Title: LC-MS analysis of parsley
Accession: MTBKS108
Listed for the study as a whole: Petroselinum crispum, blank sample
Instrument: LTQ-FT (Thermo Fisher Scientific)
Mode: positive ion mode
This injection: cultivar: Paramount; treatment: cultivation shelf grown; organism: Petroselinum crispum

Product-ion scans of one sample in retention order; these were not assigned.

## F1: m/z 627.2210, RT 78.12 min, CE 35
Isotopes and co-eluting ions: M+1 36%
610.2287:19 592.2430:10 489.9799:68 488.8932:22 472.2202:8 366.1885:8 365.1541:7 353.2106:16 352.1543:100 351.1407:76

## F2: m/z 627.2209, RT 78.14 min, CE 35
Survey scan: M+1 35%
611.4310:14 610.2365:28 592.2983:14 491.2139:10 490.0211:68 488.9672:26 472.3077:9 366.1426:10 352.1605:100 351.1693:91

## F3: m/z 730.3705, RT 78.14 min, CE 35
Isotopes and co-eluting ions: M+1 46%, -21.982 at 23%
712.4979:19 711.4561:13 698.3259:100 680.4145:8 601.4553:7 583.5744:16 582.8198:7 569.3013:36 551.2568:10 391.4010:39

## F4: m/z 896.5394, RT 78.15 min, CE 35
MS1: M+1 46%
878.3808:100 877.7408:84 862.2217:55 852.0944:78 837.8725:42 834.7601:54 808.5174:48 749.4919:46 699.0678:39 680.4195:49

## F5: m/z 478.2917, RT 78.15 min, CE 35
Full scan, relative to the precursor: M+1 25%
465.2997:1 462.3640:4 461.2906:5 339.3226:52 338.3357:100 337.3126:25

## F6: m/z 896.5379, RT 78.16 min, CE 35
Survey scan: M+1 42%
878.6320:100 877.6700:32 842.3123:30 766.2414:42 746.9258:45 682.1307:30 530.4998:40 501.5956:24 448.9935:34 376.2431:23

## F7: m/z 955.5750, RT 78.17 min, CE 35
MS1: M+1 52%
938.4481:9 937.6978:18 931.9976:26 893.8651:14 826.6078:17 825.6753:42 766.1891:9 750.8810:10 478.1324:100 337.2871:41

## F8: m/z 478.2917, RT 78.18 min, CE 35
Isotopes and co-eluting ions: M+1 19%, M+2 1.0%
465.3564:2 462.3072:5 461.2576:7 391.1414:2 339.3394:51 338.3377:100 337.3242:25 297.2186:1

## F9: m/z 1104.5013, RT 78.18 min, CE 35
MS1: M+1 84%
1086.7388:100 1043.2070:29 1042.4794:16 974.9978:15 845.4078:23 795.5446:68 751.9509:39 339.0772:75

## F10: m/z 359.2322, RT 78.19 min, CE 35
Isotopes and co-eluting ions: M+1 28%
343.2982:29 342.3055:100 341.4037:22 331.3236:13 324.2923:11 315.3219:4 314.3127:14 300.2478:5 296.2883:3 276.1736:10

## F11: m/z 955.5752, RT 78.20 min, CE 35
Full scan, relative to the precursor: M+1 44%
937.4471:39 936.6541:16 893.2213:10 826.6844:9 825.6142:26 808.7243:8 806.7264:8 647.5522:10 478.2578:100 337.4005:53

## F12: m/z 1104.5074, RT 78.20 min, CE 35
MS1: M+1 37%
1086.5289:100 1074.0574:47 1003.9850:35 984.4011:38 944.4508:41 890.5839:35 803.6902:31 635.3701:27 479.3758:36 442.3883:29

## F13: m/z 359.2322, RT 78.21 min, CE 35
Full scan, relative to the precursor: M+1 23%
343.2835:31 342.3081:100 341.4231:23 332.3469:4 331.3368:13 324.2932:11 314.3381:12 300.2501:5 282.2291:4 276.1722:10

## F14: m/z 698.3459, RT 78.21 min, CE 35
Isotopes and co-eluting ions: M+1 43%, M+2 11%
680.4069:3 637.3268:1 623.5076:5 569.3560:16 551.4376:100 494.5325:2 466.3597:4 448.3763:2 423.3480:2 391.3362:11

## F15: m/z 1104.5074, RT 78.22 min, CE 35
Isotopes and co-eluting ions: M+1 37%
1086.8264:100 1078.6105:37 1062.7579:41 1056.3429:48 1007.6660:16 861.1730:66 825.1403:44 723.2308:34 670.6978:16 509.2928:27

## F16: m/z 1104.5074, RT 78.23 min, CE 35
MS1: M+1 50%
1088.8163:16 1087.2269:87 1062.3062:34 1046.6064:43 1027.1233:14 1015.7234:100 974.7468:25 966.5905:11 706.4963:22 619.9266:21

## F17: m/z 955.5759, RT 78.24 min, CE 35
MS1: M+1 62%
938.1467:1 826.4981:2 478.1371:100 460.2750:2 337.3177:57

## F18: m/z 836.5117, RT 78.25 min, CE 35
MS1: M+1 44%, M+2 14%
819.4520:12 818.4244:100 800.3661:12 790.2072:21 777.7449:11 553.6775:9 540.5285:13 500.1655:10 441.3375:9 419.3613:11

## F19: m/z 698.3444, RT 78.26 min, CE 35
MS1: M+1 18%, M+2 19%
680.4236:2 679.6434:1 637.4887:1 623.3914:6 569.2697:14 551.4201:100 494.4262:2 466.3481:3 448.4167:1 391.4187:11

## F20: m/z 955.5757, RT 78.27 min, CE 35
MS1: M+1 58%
937.5025:1 478.2036:100 460.2142:2 337.3005:59

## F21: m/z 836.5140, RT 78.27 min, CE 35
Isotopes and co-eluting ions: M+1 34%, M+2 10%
818.5786:100 817.6523:38 805.1760:47 792.7027:47 782.6205:47 766.0770:57 707.4091:43 689.5523:43 554.6833:47 506.6198:44

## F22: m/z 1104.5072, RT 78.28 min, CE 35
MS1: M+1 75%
1087.6147:100 1062.9033:77 1031.3765:15 1001.6233:14 976.8289:60 922.6361:13 847.7559:14 825.4409:21 782.8218:12 636.3586:13

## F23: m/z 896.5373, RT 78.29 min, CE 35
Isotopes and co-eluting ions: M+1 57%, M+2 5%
879.5678:100 878.4443:56 853.9810:28 851.1184:28 836.4221:31 818.4313:33 746.2259:29 738.5129:29 687.3274:48 541.4255:36

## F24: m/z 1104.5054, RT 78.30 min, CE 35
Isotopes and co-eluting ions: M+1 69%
1087.5895:23 976.5107:31 968.5209:58 943.8436:23 873.3630:100 848.5564:18 691.6485:26 649.3121:36 437.3531:32 371.1504:47

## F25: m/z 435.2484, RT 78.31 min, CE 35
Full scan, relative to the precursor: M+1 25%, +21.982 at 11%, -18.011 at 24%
418.2065:4 417.2136:100 403.4085:5 400.3816:4 399.2507:5 389.3860:5 239.1562:12 187.1526:6 161.0835:9 144.0935:5

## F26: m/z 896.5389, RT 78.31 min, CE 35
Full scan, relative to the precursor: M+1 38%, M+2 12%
879.5301:100 878.5369:60 837.2244:73 835.6707:42 759.4536:38 735.4680:26 639.6756:24 478.4856:37 356.8753:28 337.4134:23

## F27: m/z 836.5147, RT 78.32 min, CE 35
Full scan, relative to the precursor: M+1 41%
819.8669:75 819.0891:100 807.2250:27 806.2101:46 779.6520:48 778.4274:34 708.5302:28 658.1789:57 609.4349:28 420.4157:49

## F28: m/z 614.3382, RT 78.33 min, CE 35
596.5064:100 595.5185:23 568.4620:32 490.2714:13 462.2442:89 442.0308:14 420.3005:33 418.3071:18 416.3196:22 400.2330:29

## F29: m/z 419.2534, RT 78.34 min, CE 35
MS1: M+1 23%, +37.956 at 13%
402.3242:68 401.2876:100 384.2865:23 383.3228:38 373.3976:6 259.1964:7 258.2820:5 239.1589:21 210.1306:4 144.1023:8

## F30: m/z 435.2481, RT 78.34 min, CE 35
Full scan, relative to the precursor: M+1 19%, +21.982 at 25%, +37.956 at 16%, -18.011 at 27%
418.2905:5 417.2310:100 403.2040:7 400.3451:5 399.3074:5 389.3396:6 239.0762:12 187.1272:6 161.0156:10 143.9641:4

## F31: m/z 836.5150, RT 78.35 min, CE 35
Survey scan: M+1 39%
822.3672:26 819.3068:64 806.7952:100 792.7178:44 777.6024:28 776.4161:27 741.7269:27 739.2714:27 665.6657:36 595.5887:45

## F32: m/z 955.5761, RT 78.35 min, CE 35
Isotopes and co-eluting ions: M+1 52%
938.5469:1 937.8935:1 913.6360:1 911.4561:1 479.3052:99 478.2015:100 461.3576:2 460.3586:1 338.3879:48 337.3100:47

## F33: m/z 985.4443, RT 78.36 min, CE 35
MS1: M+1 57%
967.4707:71 966.5251:81 949.6055:29 940.3081:39 912.5181:37 892.5708:43 855.7119:51 847.3492:100 802.6179:39 742.7201:31

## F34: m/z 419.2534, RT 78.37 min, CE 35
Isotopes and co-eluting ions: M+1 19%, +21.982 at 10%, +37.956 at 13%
402.2929:62 401.3106:100 384.3322:21 383.3131:41 373.3188:8 259.1460:6 258.1739:5 239.0963:20 193.1538:4 143.9910:8

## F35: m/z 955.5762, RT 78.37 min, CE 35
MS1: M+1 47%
938.8337:2 913.2879:1 868.6259:2 827.4141:1 479.2756:91 478.2242:100 461.3798:1 460.3803:2 338.4000:43 337.3369:55

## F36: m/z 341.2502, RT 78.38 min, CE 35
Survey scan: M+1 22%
324.1988:17 323.2443:100 314.2802:3 313.2834:5 298.2460:3 296.2086:6 243.0759:4 149.1465:4 135.1199:5 121.1264:3

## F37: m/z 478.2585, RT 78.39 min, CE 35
460.2995:4 337.3172:100

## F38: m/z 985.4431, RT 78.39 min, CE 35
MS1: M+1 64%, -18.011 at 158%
967.4337:76 966.6208:100 912.4558:70 816.0150:44 788.3583:40 663.4783:43 606.2267:36 478.2748:36 394.2638:36 359.3534:84

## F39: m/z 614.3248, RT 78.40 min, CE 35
597.4247:12 596.4657:100 595.5786:43 568.5536:38 567.8411:24 526.2962:19 462.3082:92 443.9373:14 418.2074:12 400.0969:16

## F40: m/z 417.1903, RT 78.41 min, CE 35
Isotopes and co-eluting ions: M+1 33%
400.3234:100 399.3027:92 389.3001:94 340.3564:26 333.1830:61 274.1968:29 239.1758:92 203.1222:29 179.0165:23 169.1237:23

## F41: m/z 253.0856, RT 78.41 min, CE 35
238.0727:21 235.1737:37 225.1469:20 217.2305:12 211.1959:14 197.1786:12 177.1691:9 151.0284:100 128.9860:19 102.8995:8

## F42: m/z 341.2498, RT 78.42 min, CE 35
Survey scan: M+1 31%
324.3832:10 323.2286:100 313.3240:4 298.2101:3 296.2804:4 247.2520:6 243.2126:5 217.1143:3 149.0872:4 134.9756:3

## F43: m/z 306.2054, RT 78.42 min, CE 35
289.3620:4 288.3201:37 274.2058:100 263.2127:9 232.2175:7 223.1277:5 180.1159:5 177.9624:8 164.1150:5 148.1191:10

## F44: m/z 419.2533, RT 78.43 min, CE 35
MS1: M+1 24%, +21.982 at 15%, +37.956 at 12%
403.2545:26 402.2769:100 401.2983:82 385.3515:9 384.3175:32 383.3049:30 373.3792:6 259.1924:9 239.0965:15 144.0760:9

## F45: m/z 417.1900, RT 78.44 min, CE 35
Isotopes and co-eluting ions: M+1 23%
400.3285:100 399.3199:87 389.2672:80 355.1280:24 333.1517:64 267.2216:25 241.1265:24 239.1425:89 203.1441:25 169.0919:29

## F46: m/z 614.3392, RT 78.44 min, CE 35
597.2452:31 596.3536:100 595.4135:37 568.3757:46 553.1082:34 525.2272:17 462.2205:96 420.3433:20 374.2894:18 264.1956:17

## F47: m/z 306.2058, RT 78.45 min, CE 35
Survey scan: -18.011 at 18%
288.2598:38 278.1653:4 274.1967:100 263.1221:12 232.1671:9 223.1981:4 179.9769:5 178.1136:8 164.0585:3 147.9279:10

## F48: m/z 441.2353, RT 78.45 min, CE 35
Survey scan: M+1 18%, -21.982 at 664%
424.3245:30 423.3726:100 422.2228:69 413.3365:27 409.3969:62 381.2104:22 365.3891:17 299.2614:37 290.0955:39 209.0337:44

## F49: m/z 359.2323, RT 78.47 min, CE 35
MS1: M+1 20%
342.2599:100 331.2632:14 324.2683:10 317.2937:3 314.2939:13 300.3049:4 299.2355:3 296.2653:3 282.3390:5 276.2881:9

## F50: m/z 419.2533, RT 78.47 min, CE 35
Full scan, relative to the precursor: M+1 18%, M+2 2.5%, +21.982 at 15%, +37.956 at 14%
403.3032:19 402.2989:100 401.3341:99 385.3810:7 384.3304:30 383.3580:32 374.2685:7 259.2520:10 239.1459:20 144.1087:10

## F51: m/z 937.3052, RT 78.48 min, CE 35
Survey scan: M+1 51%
919.4450:100 918.5904:72 875.3741:74 874.5304:65 817.3764:53 815.5596:49 807.5855:90 799.0072:59 798.3887:64 630.4415:50

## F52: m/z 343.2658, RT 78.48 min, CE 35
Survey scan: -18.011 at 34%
326.3531:4 325.3143:100 315.3757:8 314.3167:9 301.2887:3 300.2686:3 299.2918:2 297.3032:2 260.2197:3 188.0932:3

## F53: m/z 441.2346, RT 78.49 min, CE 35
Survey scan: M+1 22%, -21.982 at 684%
424.4146:24 423.3350:80 422.2530:100 413.4139:21 409.4276:43 365.2791:12 300.3204:16 299.2852:54 290.0742:23 209.1464:24

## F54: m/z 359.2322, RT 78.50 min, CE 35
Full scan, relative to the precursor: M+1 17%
342.3825:100 331.3250:13 324.2976:12 314.3088:13 313.2647:3 300.2879:4 296.3300:4 282.2657:4 276.3032:9 259.3063:3

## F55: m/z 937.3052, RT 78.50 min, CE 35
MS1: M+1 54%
919.5158:100 918.4527:64 877.3932:58 808.5058:51 799.1592:42 708.9371:40 704.7573:67 697.4005:39 595.6414:44 558.2811:46

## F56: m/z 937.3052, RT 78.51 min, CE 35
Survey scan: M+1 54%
920.7348:38 919.7155:34 817.5278:33 799.2413:74 771.2947:100 697.7019:29 633.3083:40 615.2605:33 541.5574:30 465.4553:23

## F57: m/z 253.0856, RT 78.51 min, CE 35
238.0876:16 235.1125:26 225.1925:21 211.1006:6 207.0181:6 197.1435:8 174.9690:9 152.0590:7 151.0743:100 128.9831:7

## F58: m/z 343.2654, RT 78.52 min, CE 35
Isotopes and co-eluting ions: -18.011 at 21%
326.3768:5 325.3085:100 315.3460:6 307.3265:3 301.2924:3 300.2256:1 299.3078:2 298.3416:2 260.1419:2 188.2300:2

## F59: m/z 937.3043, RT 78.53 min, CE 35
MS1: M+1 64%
920.5803:17 919.3869:68 891.5734:20 876.7253:18 798.9042:100 781.3143:17 735.4895:16 665.3496:20 633.2275:42 615.3503:21

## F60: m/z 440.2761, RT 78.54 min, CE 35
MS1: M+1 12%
431.8725:2 430.9784:3 423.2986:7 422.1378:100 409.2951:7 381.3537:2 379.2216:5 299.2771:54 290.1861:3 209.0412:2

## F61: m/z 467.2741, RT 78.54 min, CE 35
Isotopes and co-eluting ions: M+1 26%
450.2470:1 449.1116:10 435.3925:100 422.3832:2 418.4332:2 417.3832:4 403.2928:96 386.3596:4 338.1743:2 308.3359:2

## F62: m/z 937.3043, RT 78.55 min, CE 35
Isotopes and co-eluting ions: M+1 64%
923.9460:50 920.2098:53 907.4977:45 845.2825:39 800.1311:100 799.3426:40 772.2065:42 771.0606:50 661.2208:38 633.5715:67

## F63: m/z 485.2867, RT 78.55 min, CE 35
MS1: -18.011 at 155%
467.0220:100 453.3050:14 449.2348:14 447.4850:10 444.1544:12 441.3323:11 439.2137:18 438.4144:12 423.1694:9 413.4799:16

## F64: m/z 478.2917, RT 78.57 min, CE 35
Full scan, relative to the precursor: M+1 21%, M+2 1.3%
460.2569:4 337.2968:100

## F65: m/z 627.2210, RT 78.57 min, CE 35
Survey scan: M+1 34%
609.2408:17 591.3205:5 507.0651:4 506.1212:6 489.0956:28 488.4792:7 471.2814:5 365.1428:9 351.1404:100 299.1883:4

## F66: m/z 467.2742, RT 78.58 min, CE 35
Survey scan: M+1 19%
449.2961:7 448.2679:2 435.3008:100 422.2793:1 418.3858:2 417.3697:3 407.3150:1 403.2502:88 386.3577:5 308.2806:1

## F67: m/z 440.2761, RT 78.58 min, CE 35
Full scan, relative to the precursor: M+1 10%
424.3904:2 423.3442:3 422.1920:100 409.4744:3 408.3640:3 407.4762:2 399.2355:3 394.2805:2 379.2431:5 299.3033:62

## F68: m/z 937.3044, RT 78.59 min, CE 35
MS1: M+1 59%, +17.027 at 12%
921.6093:100 920.3281:78 809.6581:49 799.7363:26 753.7634:26 738.5767:25 680.4799:35 661.7087:32 634.2869:37 631.8688:25

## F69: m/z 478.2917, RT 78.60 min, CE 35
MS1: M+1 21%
460.2643:3 337.3228:100

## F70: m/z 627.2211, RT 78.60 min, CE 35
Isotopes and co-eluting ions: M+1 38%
609.2095:24 608.5422:4 591.3885:5 489.1821:39 488.4709:16 471.0349:6 386.2902:8 365.1856:10 351.2049:100 299.0628:8

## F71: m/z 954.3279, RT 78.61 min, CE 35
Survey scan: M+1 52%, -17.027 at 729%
939.7834:76 937.6641:87 935.4785:100 923.0977:82 918.6313:66 903.3437:71 826.6918:96 825.5988:63 584.6046:71 515.3423:64

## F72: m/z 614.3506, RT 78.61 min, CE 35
597.7697:20 596.4998:92 595.4410:100 578.6800:14 577.6505:20 573.1348:12 567.7774:16 553.3829:13 550.3220:12 395.3307:27

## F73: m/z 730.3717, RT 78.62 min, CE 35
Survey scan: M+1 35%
712.5528:7 698.4935:100 697.8575:7 655.4222:5 623.5184:6 601.2353:15 583.4828:4 569.3923:72 551.6069:3 423.5005:3

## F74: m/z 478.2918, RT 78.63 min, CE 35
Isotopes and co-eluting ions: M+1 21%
461.3944:2 460.2984:5 338.3480:47 337.3370:100

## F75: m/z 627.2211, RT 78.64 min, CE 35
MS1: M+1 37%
610.2913:15 609.3487:17 490.2425:9 489.1422:38 488.4392:6 485.0789:6 471.3087:6 365.2345:7 352.1833:15 351.1763:100

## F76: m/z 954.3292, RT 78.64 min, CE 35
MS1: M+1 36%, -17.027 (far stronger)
936.5493:32 935.4958:100 875.7665:30 825.7166:31 819.4719:39 816.0103:52 805.6192:31 696.0366:38 629.5087:29 312.0728:35

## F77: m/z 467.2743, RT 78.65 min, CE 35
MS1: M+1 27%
450.3296:14 436.3615:52 435.2752:100 418.2284:2 417.2978:3 404.3161:46 403.2943:94 387.3271:3 386.2261:5 338.3768:2

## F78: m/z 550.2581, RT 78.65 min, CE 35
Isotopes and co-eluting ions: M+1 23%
533.3467:1 532.3453:7 531.4116:3 490.4221:1 475.2192:8 421.1559:8 403.2978:100 318.2553:1 308.2646:1 179.0124:1

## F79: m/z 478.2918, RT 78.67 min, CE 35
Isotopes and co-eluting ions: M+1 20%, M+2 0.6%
461.3596:4 460.2645:6 338.3177:57 337.3251:100

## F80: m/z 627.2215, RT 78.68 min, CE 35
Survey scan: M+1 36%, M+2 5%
610.3488:18 609.3450:31 507.2396:11 490.1928:19 489.0232:46 434.4335:8 365.0031:12 352.2043:30 351.1638:100 299.1223:13

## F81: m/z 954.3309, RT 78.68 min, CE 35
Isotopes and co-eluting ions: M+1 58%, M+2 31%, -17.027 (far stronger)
937.4537:73 936.5974:100 922.6133:60 881.9709:86 836.7519:36 825.4838:80 807.4967:51 723.0349:49 578.2652:36 532.3775:38

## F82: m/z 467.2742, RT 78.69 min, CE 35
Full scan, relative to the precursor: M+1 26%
450.3506:6 449.3855:2 436.2934:30 435.3004:100 418.2342:3 417.3791:3 404.2935:28 403.2860:88 386.3363:5 338.3832:2

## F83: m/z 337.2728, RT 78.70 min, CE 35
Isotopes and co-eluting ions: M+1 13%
320.2976:63 319.2235:100 263.1973:92 245.1882:61 161.1707:58 147.1218:49 133.0826:45 123.0813:50 121.1423:67 109.0314:52

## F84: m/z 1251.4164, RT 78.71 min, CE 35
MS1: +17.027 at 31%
1234.7195:93 1209.5471:96 1208.2356:53 1192.3120:54 1113.5044:76 988.5807:49 978.5231:91 885.6901:100 589.4899:78 478.3483:63

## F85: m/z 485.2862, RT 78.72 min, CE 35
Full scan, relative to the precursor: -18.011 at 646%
475.8902:43 467.4152:100 466.7296:54 457.1578:25 449.4574:38 439.5348:25 413.4806:26 412.3366:58 388.9349:35 347.2246:27

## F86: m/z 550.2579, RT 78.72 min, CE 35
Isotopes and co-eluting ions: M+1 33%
532.4713:5 531.6161:3 492.4182:1 487.3502:1 475.2644:6 421.2376:10 403.3106:100 318.2737:1

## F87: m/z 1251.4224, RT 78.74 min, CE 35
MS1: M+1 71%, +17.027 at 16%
1223.3656:36 1214.6538:69 1207.4539:34 1205.4873:69 1191.3325:100 1130.9438:66 1129.3529:40 1112.2034:92 1086.1350:57 946.4352:30

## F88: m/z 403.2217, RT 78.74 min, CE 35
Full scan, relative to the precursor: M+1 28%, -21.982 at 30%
386.2675:100 385.2551:54 375.2385:57 368.2370:11 358.2125:9 357.2993:10 347.3745:10 340.3112:9 274.1249:15 251.1535:34

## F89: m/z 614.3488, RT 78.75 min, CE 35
604.8946:9 596.4188:49 595.5010:100 582.3255:10 578.5319:10 577.6810:17 570.3526:8 553.6028:9 462.2112:19 441.4149:11

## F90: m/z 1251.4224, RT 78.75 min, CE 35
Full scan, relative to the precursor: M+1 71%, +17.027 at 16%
1234.2788:57 1223.9829:55 1197.6406:38 1107.1790:52 1069.8149:31 994.3096:58 976.2295:35 893.5139:28 826.9243:100 517.0615:49

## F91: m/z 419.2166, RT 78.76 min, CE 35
402.3381:50 401.3034:100 384.2739:20 383.2915:20 374.2110:12 293.1823:16 290.1149:14 276.1416:11 273.1738:26 225.1130:10

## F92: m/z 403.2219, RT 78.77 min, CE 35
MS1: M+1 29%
386.2712:100 385.2479:61 375.2725:62 368.3014:14 358.2687:9 357.2324:8 347.3781:12 340.2504:8 274.1929:14 251.1872:35

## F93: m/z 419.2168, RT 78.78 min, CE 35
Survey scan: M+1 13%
402.3314:42 401.2607:100 384.3045:19 383.3062:18 374.3160:12 373.3139:9 293.1583:15 292.2491:9 290.1006:14 273.2005:23

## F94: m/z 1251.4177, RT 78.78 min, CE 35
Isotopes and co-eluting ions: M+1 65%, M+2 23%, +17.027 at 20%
1233.1273:38 1227.1260:100 1218.5627:81 1214.8140:25 1062.7247:42 1041.0503:97 1040.3373:22 1014.1970:34 826.0857:29 809.7401:29

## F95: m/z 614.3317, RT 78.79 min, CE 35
596.5391:95 595.4863:100 577.5851:34 567.9189:26 555.7701:22 553.5240:17 538.3094:19 497.5485:16 462.2899:34 420.3846:14

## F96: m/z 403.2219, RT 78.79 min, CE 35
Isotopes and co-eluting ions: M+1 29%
387.2881:29 386.2852:100 385.3036:50 376.3535:16 375.3257:46 368.2765:9 358.3340:8 357.2943:7 274.2454:10 251.1492:26

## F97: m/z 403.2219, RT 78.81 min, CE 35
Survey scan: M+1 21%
387.2602:47 386.3000:100 385.2865:42 376.2870:29 375.2627:37 368.2845:7 358.2740:8 274.1149:12 252.2611:7 251.1454:22

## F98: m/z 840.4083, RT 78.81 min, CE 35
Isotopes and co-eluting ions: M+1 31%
822.3914:7 821.4944:6 765.5733:21 711.2747:100 694.4825:15 565.5268:15 499.4610:5 413.4039:6 397.3052:6 371.3502:12

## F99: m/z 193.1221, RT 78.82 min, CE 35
175.1096:45 165.0917:7 149.1811:4 147.0362:100 137.0338:19 123.0223:5 121.0413:2 105.0516:11 91.0457:3 81.0494:2

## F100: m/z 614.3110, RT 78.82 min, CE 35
597.4367:24 596.3539:55 595.4614:100 577.1035:22 555.0711:17 553.4035:17 508.0943:17 462.3848:14 441.4136:24 420.3761:14
